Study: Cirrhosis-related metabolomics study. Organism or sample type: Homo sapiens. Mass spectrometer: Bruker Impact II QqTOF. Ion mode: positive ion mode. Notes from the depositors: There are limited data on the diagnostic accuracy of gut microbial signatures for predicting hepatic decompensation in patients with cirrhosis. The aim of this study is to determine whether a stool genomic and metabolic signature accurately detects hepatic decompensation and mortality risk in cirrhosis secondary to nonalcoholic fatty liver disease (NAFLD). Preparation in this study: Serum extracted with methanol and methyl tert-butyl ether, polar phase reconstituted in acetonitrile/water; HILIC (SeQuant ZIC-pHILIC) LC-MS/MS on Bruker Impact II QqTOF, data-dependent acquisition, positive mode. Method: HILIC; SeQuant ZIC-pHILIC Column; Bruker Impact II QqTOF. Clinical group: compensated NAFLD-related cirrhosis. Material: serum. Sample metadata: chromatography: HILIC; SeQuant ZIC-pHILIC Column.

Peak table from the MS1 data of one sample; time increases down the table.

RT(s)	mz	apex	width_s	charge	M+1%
1770	311.258	7.5e2	33	-	-
1770	199.133	5.8e2	12	-	-
1770	109.101	4.9e2	7	-	-
1770	200.165	3.8e2	6	-	-
1770	79.076	8.8e2	7	-	-
1771	113.060	5.0e2	11	-	-
1771	241.003	8.9e2	33	-	-
1772	213.148	6.5e2	22	-	-
1773	329.210	6.7e2	9	-	-
1773	328.323	6.3e2	4	-	-
1773	111.056	4.1e2	8	-	-
1774	416.216	6.2e2	4	-	-
1774	297.278	2.0e3	69	-	-
1774	314.269	8.1e2	16	-	-
1774	312.297	7.4e2	25	-	-
1774	227.200	7.1e2	10	-	-
1774	117.102	4.7e2	6	-	-
1775	311.294	1.9e3	127	-	-
1775	391.283	5.5e2	3	-	-
1776	104.071	5.7e2	15	-	-
1778	172.133	6.9e2	26	-	-
1779	459.250	7.5e2	28	-	-
1779	663.455	7.3e2	27	-	-
1780	345.206	5.1e2	7	-	-
1780	253.216	4.5e2	8	-	-
1781	155.106	5.3e2	4	-	-
1781	147.113	4.1e2	11	-	-
1782	72.081	7.4e2	26	-	-
1782	171.101	5.5e2	11	-	-
1785	325.275	6.9e2	10	-	-
1785	135.101	5.7e2	9	-	-
1785	267.231	4.4e2	6	-	-
1786	272.222	4.1e2	6	-	-
1786	117.103	5.1e2	8	-	-
1787	111.055	5.9e2	8	-	-
1788	155.107	6.3e2	7	-	-
1788	329.210	5.3e2	11	-	-
1789	269.247	1.5e3	85	-	-
1789	227.165	7.1e2	21	-	-
1791	496.340	1.8e3	134	-	-
1791	391.284	4.4e2	10	-	-
1792	246.206	1.2e3	140	-	-
1792	353.341	4.4e2	6	-	-
1792	300.257	5.1e2	8	-	-
1793	241.216	9.5e2	14	-	-
1793	216.123	6.4e2	21	-	-
1793	328.322	5.8e2	5	-	-
1796	241.180	7.5e2	45	-	-
1796	104.071	7.2e2	20	-	-
1796	342.301	5.8e2	62	-	-
1796	227.200	5.6e2	16	-	-
1796	141.092	4.7e2	8	-	-
1797	272.969	2.5e3	96	-	-
1797	185.117	4.3e2	6	-	-
1799	309.278	6.0e2	17	-	-
1799	153.090	4.5e2	8	-	-
1799	255.231	1.0e3	40	-	-
1799	524.371	7.1e2	65	-	-
1799	117.091	4.1e2	5	-	-
1800	297.240	1.1e3	11	-	-
1800	497.343	6.0e2	26	-	-
1800	155.107	8.2e2	21	-	-
1800	663.453	7.1e2	20	-	-
1801	103.112	9.0e2	15	-	-
1802	300.253	7.0e2	34	-	-
1802	286.236	6.2e2	7	-	-
1803	329.212	5.9e2	6	-	-
1803	279.230	3.8e2	6	-	-
1803	225.184	3.7e2	7	-	-
1803	199.097	6.0e2	26	-	-
1803	128.082	4.3e2	3	-	-
1804	211.169	8.9e2	40	-	-
1804	171.102	7.1e2	24	-	-
1804	314.306	7.0e2	12	-	-
1804	216.122	6.4e2	5	-	-
1804	476.279	6.3e2	10	-	-
1804	244.190	4.0e2	6	-	-
1805	313.142	1.3e3	33	-	-
1805	459.250	6.5e2	16	-	-
1806	325.275	8.5e2	17	-	-
1806	200.165	6.9e2	23	-	-
1806	664.455	5.5e2	14	-	-
1807	229.199	8.4e2	30	-	-
1807	311.258	8.2e2	89	-	-
1807	428.277	6.9e2	23	-	-
1807	185.154	6.0e2	10	-	-
1807	141.115	5.1e2	5	-	-
1807	339.289	5.0e2	17	-	-
1808	309.280	4.9e2	4	-	-
1808	205.086	6.4e2	23	-	-
1808	286.238	5.9e2	6	-	-
1808	403.092	5.0e2	6	-	-
1808	213.186	4.1e2	4	-	-
1808	167.107	4.1e2	8	-	-
1809	91.054	6.1e2	27	-	-
1809	281.247	6.0e2	9	-	-
1809	411.251	5.3e2	16	-	-
1810	181.124	5.0e2	9	-	-
1810	258.205	4.8e2	11	-	-
1810	136.062	4.2e2	6	-	-
